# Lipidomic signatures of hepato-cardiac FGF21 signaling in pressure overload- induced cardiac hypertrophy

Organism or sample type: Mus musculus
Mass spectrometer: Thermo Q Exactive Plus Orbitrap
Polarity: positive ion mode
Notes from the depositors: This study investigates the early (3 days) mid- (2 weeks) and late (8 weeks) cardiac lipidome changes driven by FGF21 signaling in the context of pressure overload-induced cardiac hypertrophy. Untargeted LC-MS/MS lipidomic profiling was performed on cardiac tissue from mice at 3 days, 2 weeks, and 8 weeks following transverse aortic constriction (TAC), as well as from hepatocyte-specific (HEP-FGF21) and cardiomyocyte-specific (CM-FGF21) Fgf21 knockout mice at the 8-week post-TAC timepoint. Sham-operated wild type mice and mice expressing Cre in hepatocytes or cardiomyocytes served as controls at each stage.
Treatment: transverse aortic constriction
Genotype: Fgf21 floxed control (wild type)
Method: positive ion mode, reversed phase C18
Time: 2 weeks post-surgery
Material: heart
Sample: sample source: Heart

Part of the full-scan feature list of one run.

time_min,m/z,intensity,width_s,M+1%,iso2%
0.85,454.3882,3.1e5,9,-,-
0.85,319.2261,2.6e5,8,-,-
0.85,366.2996,2.0e5,11,-,-
0.85,406.3306,1.6e5,9,-,-
0.85,277.2155,8.1e4,21,-,-
0.88,578.0383,1.2e6,5,104,-
0.88,866.5542,7.8e5,5,112,-
0.88,574.3705,3.2e5,11,-,-
0.88,456.3333,3.1e5,11,-,-
0.88,704.5145,1.6e5,9,-,-
0.88,402.3202,1.5e5,15,-,-
0.88,277.1792,1.4e5,6,-,-
0.88,304.2840,1.4e5,13,-,-
0.92,518.3234,6.6e5,7,-,-
0.92,436.3048,3.7e5,9,-,-
0.92,298.3459,3.6e5,5,-,-
0.92,383.3621,2.1e5,7,-,-
0.92,327.2523,2.0e5,7,-,-
0.92,660.4882,2.0e5,7,-,-
0.92,404.3358,1.5e5,11,-,-
0.92,318.3147,1.0e5,13,-,-
0.92,366.2915,8.5e4,11,-,-
0.93,374.3403,1.4e6,7,26,-
0.93,399.2494,9.1e5,7,23,-
0.93,486.3542,7.0e5,7,-,-
0.93,384.3098,5.3e5,9,22,-
0.93,296.2575,5.2e5,7,-,-
0.93,280.2626,5.1e5,7,-,-
0.93,590.3204,4.9e5,5,-,-
0.93,468.3074,4.6e5,7,-,-
0.93,300.3252,4.3e5,9,-,-
0.93,390.3205,3.6e5,11,-,-
0.93,500.3700,3.1e5,9,-,-
0.93,528.4094,3.1e5,9,-,-
0.93,376.3560,3.1e5,11,-,-
0.93,572.4352,3.0e5,7,-,-
0.93,616.4621,2.5e5,9,-,-
0.93,341.3150,2.3e5,7,-,-
0.93,406.2788,2.0e5,9,-,-
0.93,456.3937,1.4e5,11,-,-
0.93,420.2948,7.3e4,34,-,-
0.96,510.2818,1.2e6,11,23,-
0.96,205.0854,7.4e5,7,-,-
0.96,532.3831,5.5e5,7,-,-
0.96,488.3570,5.3e5,6,-,-
0.96,484.3833,4.4e5,7,-,-
0.96,466.3516,2.5e5,11,-,-
0.96,200.2004,2.1e5,8,-,-
0.96,364.3198,1.7e5,13,-,-
1.00,850.5407,2.1e6,6,47,-
1.00,418.3515,2.0e6,8,24,-
1.00,355.2830,1.4e6,8,22,-
1.00,396.3312,6.8e5,8,-,-
1.00,432.3670,6.4e5,12,22,-
1.00,395.2760,5.7e5,10,19,-
1.00,417.3315,4.9e5,6,-,-
1.00,314.3043,4.9e5,8,-,-
1.00,440.3569,4.5e5,13,-,-
1.00,184.0729,4.0e5,8,-,-
1.00,373.2938,3.7e5,8,-,-
1.00,242.2835,3.3e5,10,-,-
1.00,444.3307,3.1e5,10,-,-
1.00,184.0707,2.8e5,8,-,-
1.00,431.3468,2.6e5,6,-,-
1.00,586.4511,2.3e5,6,-,-
1.00,474.4143,2.1e5,10,-,-
1.00,400.3045,1.8e5,15,-,-
1.00,316.3200,1.7e5,9,-,-
1.00,428.3358,1.7e5,9,-,-
1.00,344.3149,1.4e5,6,-,-
1.00,460.3987,1.2e5,8,-,-
1.00,408.3936,1.2e5,10,-,-
1.00,446.3827,9.1e4,13,-,-
1.03,678.4775,2.0e6,6,38,-
1.03,502.2918,1.4e6,5,-,-
1.03,542.3207,1.4e6,8,30,-
1.03,722.5035,1.3e6,8,-,-
1.03,352.3046,3.3e5,8,-,-
1.03,380.3358,2.2e5,8,-,-
1.03,410.3253,2.1e5,11,-,-
1.03,589.3162,1.9e5,6,-,-
1.03,604.2910,1.5e5,6,-,-
1.03,482.4194,1.3e5,12,-,-
1.03,295.2260,1.3e5,23,-,-
1.03,422.3828,9.9e4,21,-,-
1.03,657.7556,9.1e4,6,-,-
1.03,151.0962,7.5e4,38,-,-
1.03,186.0436,7.3e4,70,-,-
1.07,478.2917,1.5e6,6,21,-
1.07,528.3071,3.2e5,11,-,-
1.07,504.8258,3.0e5,6,-,-
1.07,372.3460,2.3e5,6,-,-
1.07,448.2893,1.8e5,8,-,-
1.07,610.2957,1.8e5,6,-,-
1.07,291.2522,1.7e5,6,-,-
1.07,339.2880,1.3e5,10,-,-
1.07,336.3093,1.3e5,8,-,-
1.09,386.3255,2.0e6,10,24,-
1.09,482.3231,1.2e6,6,-,-
1.09,340.3198,5.9e5,6,-,-
1.09,672.4313,3.8e5,6,127,-
1.09,343.3308,3.2e5,15,-,-
1.09,298.2732,3.0e5,6,24,-
1.09,504.5750,2.4e5,6,72,-
1.09,611.3771,2.0e5,6,-,-
1.09,436.3409,1.8e5,15,-,-
1.09,1008.1430,1.7e5,6,142,-
1.09,348.2888,1.5e5,10,-,-
1.09,410.3464,1.0e5,14,-,-
1.09,346.3460,7.8e4,20,-,-
1.10,468.3675,1.6e6,7,29,-
1.10,303.2310,9.4e5,4,-,-
1.10,390.3357,4.5e5,4,-,-
1.10,780.5093,4.4e5,6,-,-
1.10,258.2785,3.5e5,6,-,-
1.10,287.2361,1.1e5,11,-,-
1.14,366.3358,2.1e6,5,-,-
1.14,736.4832,8.2e5,6,38,-
1.14,530.4043,7.7e5,6,-,-
1.14,618.4206,2.9e5,6,-,-
1.14,430.3513,1.4e5,9,-,-
1.14,225.2207,1.1e5,9,-,-
1.14,737.5659,1.0e5,9,-,-
1.14,330.2997,9.0e4,10,-,-
1.14,496.4195,8.6e4,32,-,-
1.17,692.4575,1.4e6,7,36,-
1.17,486.3785,1.0e6,7,28,-
1.17,282.2784,9.5e5,5,-,-
1.17,412.3414,9.4e5,10,28,-
1.17,305.2467,6.6e5,9,23,-
1.17,574.3941,4.4e5,5,-,-
1.17,470.3831,4.3e5,7,-,-
1.17,392.3515,3.5e5,8,-,-
1.17,508.3389,3.4e5,8,-,-
1.17,500.3932,2.7e5,5,-,-
1.17,350.3046,2.3e5,9,-,-
1.17,195.1223,1.8e5,14,-,-
1.17,384.3940,1.8e5,20,32,-
1.17,676.4622,1.3e5,6,-,-
1.18,414.3207,2.0e6,6,25,-
1.18,300.2889,1.7e6,7,23,-
1.18,484.3988,3.8e5,6,-,-
1.18,397.2942,3.8e5,6,-,-
1.18,456.3677,3.0e5,6,-,-
1.18,632.4356,1.5e5,10,-,-
1.18,428.3356,9.3e4,16,-,-
1.18,500.3702,8.5e4,11,-,-
1.21,370.2944,1.6e6,6,-,-
1.21,567.3633,8.4e5,8,-,-
1.21,530.3677,5.2e5,6,-,-
1.21,588.4090,1.8e5,8,-,-
1.21,227.1273,1.4e5,6,-,-
1.21,167.0128,1.2e5,106,-,-
1.23,543.3415,1.4e6,9,-,-
1.23,284.3303,5.0e5,7,-,-
1.23,600.4665,2.1e5,7,-,-
1.23,644.4931,1.8e5,6,-,-
1.23,746.5612,1.7e5,5,-,-
1.23,572.3700,1.6e5,7,-,-
1.23,516.3884,1.6e5,10,-,-
1.23,514.3744,8.0e4,15,-,-
1.27,586.4087,1.7e6,7,-,-
1.27,572.3930,1.4e6,7,-,-
1.27,534.2939,9.8e5,7,-,-
1.27,564.3131,6.4e5,7,29,-
1.27,529.3256,6.1e5,7,-,-
1.27,184.0729,5.4e5,7,-,-
1.27,580.3595,4.9e5,7,30,-
1.27,478.3279,4.8e5,12,-,-
1.27,558.3776,4.7e5,7,-,-
1.27,580.2905,4.2e5,7,-,-
1.27,442.3150,3.5e5,9,-,-
1.27,599.2606,3.0e5,7,-,-
1.27,556.4410,2.8e5,7,-,-
1.27,516.3316,2.1e5,9,-,-
1.27,702.5346,1.7e5,6,-,-
1.27,470.3479,7.8e4,15,-,-
1.27,504.3413,7.6e4,10,-,-
1.27,201.1958,7.4e4,66,-,-
1.30,516.3516,1.5e6,6,28,-
1.30,302.3043,7.9e5,7,-,-
1.30,616.0489,3.8e5,5,-,-
1.30,476.3726,3.5e5,7,-,-
1.30,512.4146,3.4e5,7,-,-
1.30,658.5092,2.4e5,9,-,-
1.30,298.1856,8.3e4,266,-,-
1.30,472.3621,8.3e4,10,-,-
1.30,170.0962,7.8e4,149,-,-
1.34,544.3364,9.5e5,7,24,-
1.34,372.3464,8.5e5,10,-,-
1.34,472.3260,6.8e5,7,24,-
1.34,652.4174,4.9e5,7,-,-
1.34,468.3884,2.9e5,7,-,-
1.34,500.3566,2.6e5,6,-,-
1.34,614.4827,2.5e5,10,33,-
1.34,398.2898,1.8e5,5,-,-
1.34,575.6203,1.7e5,6,-,-
1.34,767.1583,1.5e5,8,81,-
1.34,706.1043,1.1e5,6,111,-
1.34,606.3064,9.1e4,9,-,-
